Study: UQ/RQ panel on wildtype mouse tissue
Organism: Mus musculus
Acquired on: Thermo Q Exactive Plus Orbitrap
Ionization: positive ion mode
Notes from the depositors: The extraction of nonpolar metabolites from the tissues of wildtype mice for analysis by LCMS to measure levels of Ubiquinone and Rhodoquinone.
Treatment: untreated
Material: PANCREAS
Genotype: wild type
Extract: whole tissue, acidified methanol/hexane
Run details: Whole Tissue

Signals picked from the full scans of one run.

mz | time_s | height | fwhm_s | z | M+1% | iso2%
814.515 | 12 | 9.8e4 | 1 | - | - | -
746.486 | 14 | 5.5e4 | 4 | - | - | -
746.629 | 15 | 6.0e4 | 2 | - | - | -
814.535 | 27 | 1.3e5 | 7 | 1 | 48 | -
814.648 | 28 | 1.1e5 | 2 | - | - | -
756.555 | 28 | 8.0e4 | 5 | - | - | -
792.553 | 28 | 4.5e6 | 5 | 1 | 49 | 16
810.599 | 28 | 4.2e5 | 4 | 1 | 52 | 18
764.522 | 28 | 1.7e5 | 6 | - | - | -
663.454 | 28 | 1.1e5 | 5 | - | - | -
842.680 | 28 | 9.5e4 | 2 | 1 | 60 | -
819.579 | 28 | 8.9e4 | 6 | - | - | -
731.551 | 28 | 7.0e4 | 4 | - | - | -
804.558 | 28 | 6.0e4 | 3 | 1 | 50 | -
788.618 | 29 | 5.7e6 | 3 | 1 | 48 | 10
768.554 | 29 | 4.1e6 | 6 | 1 | 48 | 14
762.603 | 29 | 1.8e6 | 3 | 1 | 43 | 7
760.586 | 29 | 1.3e6 | 3 | 1 | 47 | -
734.569 | 29 | 5.5e5 | 4 | 1 | 43 | 12
738.543 | 29 | 3.5e5 | 6 | 1 | 49 | -
816.654 | 29 | 3.5e5 | 3 | 1 | 52 | -
791.558 | 29 | 2.9e5 | 1 | - | - | -
746.619 | 29 | 1.9e5 | 3 | 1 | 43 | -
786.607 | 29 | 1.9e5 | 3 | 1 | 44 | -
814.663 | 29 | 1.8e5 | 1 | - | - | -
728.550 | 29 | 1.3e5 | 6 | - | - | -
838.631 | 29 | 1.2e5 | 1 | 1 | 63 | -
745.556 | 29 | 7.0e4 | 6 | - | - | -
718.538 | 29 | 1.0e6 | 6 | 1 | 42 | 13
782.569 | 29 | 1.1e5 | 4 | 1 | 47 | -
692.523 | 29 | 8.1e4 | 7 | 1 | 46 | -
780.564 | 29 | 6.4e4 | 5 | 1 | 46 | -
928.773 | 29 | 5.4e4 | 2 | - | - | -
818.572 | 29 | 1.6e5 | 9 | - | - | -
784.591 | 29 | 1.1e5 | 4 | - | - | -
813.694 | 29 | 6.5e4 | 5 | - | - | -
790.559 | 30 | 5.2e5 | 6 | - | - | -
764.521 | 37 | 8.4e4 | 8 | - | - | -
716.524 | 38 | 1.8e5 | 30 | - | - | -
748.521 | 38 | 1.7e5 | 33 | - | - | -
700.528 | 38 | 2.5e5 | 31 | - | - | -
740.524 | 38 | 1.4e5 | 61 | - | - | -
724.528 | 38 | 7.8e5 | 30 | 1 | 47 | -
743.542 | 38 | 2.1e5 | 26 | - | - | -
749.526 | 38 | 9.8e4 | 32 | - | - | -
750.543 | 39 | 1.0e6 | 29 | 1 | 47 | -
792.553 | 39 | 1.8e6 | 36 | 1 | 50 | -
726.542 | 39 | 5.2e5 | 43 | - | - | -
652.536 | 39 | 9.0e4 | 62 | - | - | -
746.600 | 39 | 5.6e4 | 4 | - | - | -
701.531 | 39 | 1.2e5 | 25 | - | - | -
766.538 | 39 | 2.6e5 | 157 | - | - | -
717.525 | 39 | 8.3e4 | 24 | - | - | -
774.529 | 39 | 6.8e4 | 16 | - | - | -
727.546 | 40 | 2.2e5 | 42 | - | - | -
753.560 | 40 | 5.6e4 | 16 | - | - | -
742.538 | 40 | 4.7e5 | 26 | - | - | -
738.544 | 40 | 1.7e5 | 44 | 1 | 47 | -
818.578 | 40 | 9.8e4 | 63 | - | - | -
746.619 | 41 | 6.0e4 | 3 | - | - | -
728.551 | 41 | 6.7e4 | 43 | - | - | -
814.538 | 42 | 9.7e4 | 4 | - | - | -
814.514 | 42 | 1.1e5 | 1 | 1 | 47 | -
904.591 | 43 | 7.2e5 | 32 | 1 | 54 | 19
784.595 | 44 | 6.7e4 | 54 | - | - | -
880.605 | 44 | 5.9e4 | 11 | 1 | 52 | -
826.574 | 45 | 4.6e5 | 3 | 1 | 49 | 16
806.507 | 45 | 3.5e5 | 4 | - | - | -
830.507 | 45 | 1.3e5 | 4 | 1 | 53 | -
799.543 | 45 | 6.4e4 | 3 | - | - | -
925.518 | 45 | 2.1e5 | 4 | 1 | 55 | 27
800.555 | 45 | 1.6e5 | 3 | - | - | -
772.519 | 45 | 9.2e4 | 7 | - | - | -
807.511 | 45 | 1.7e5 | 4 | 1 | 45 | 14
874.495 | 45 | 8.8e4 | 4 | 1 | 64 | -
764.493 | 45 | 8.3e4 | 3 | - | - | -
798.538 | 45 | 1.1e5 | 3 | - | - | -
801.558 | 46 | 6.7e4 | 3 | - | - | -
741.527 | 46 | 6.7e4 | 52 | - | - | -
814.512 | 47 | 9.8e4 | 2 | - | - | -
764.520 | 47 | 7.5e4 | 24 | - | - | -
746.592 | 51 | 6.8e4 | 13 | - | - | -
768.554 | 53 | 8.4e6 | 68 | 1 | 48 | -
751.521 | 53 | 9.9e5 | 2 | 1 | 49 | 14
773.493 | 53 | 4.9e5 | 2 | 1 | 50 | 14
796.568 | 53 | 2.6e5 | 2 | 1 | 57 | 16
708.494 | 55 | 6.0e4 | 3 | 1 | 46 | 16
664.460 | 56 | 9.0e4 | 4 | 1 | 42 | -
719.542 | 58 | 4.6e5 | 67 | - | - | -
620.437 | 58 | 9.3e4 | 2 | 1 | 37 | -
720.544 | 58 | 1.2e5 | 64 | - | - | -
718.539 | 58 | 1.0e6 | 67 | - | - | -
790.552 | 64 | 6.4e5 | 55 | - | - | -
663.455 | 73 | 9.6e4 | 5 | - | - | -
814.649 | 74 | 5.7e4 | 50 | - | - | -
791.547 | 76 | 3.5e5 | 206 | - | - | -
731.616 | 91 | 5.9e4 | 88 | - | - | -
812.525 | 101 | 1.7e5 | 199 | - | - | -
813.538 | 101 | 1.0e5 | 147 | - | - | -
860.523 | 102 | 5.6e4 | 26 | - | - | -
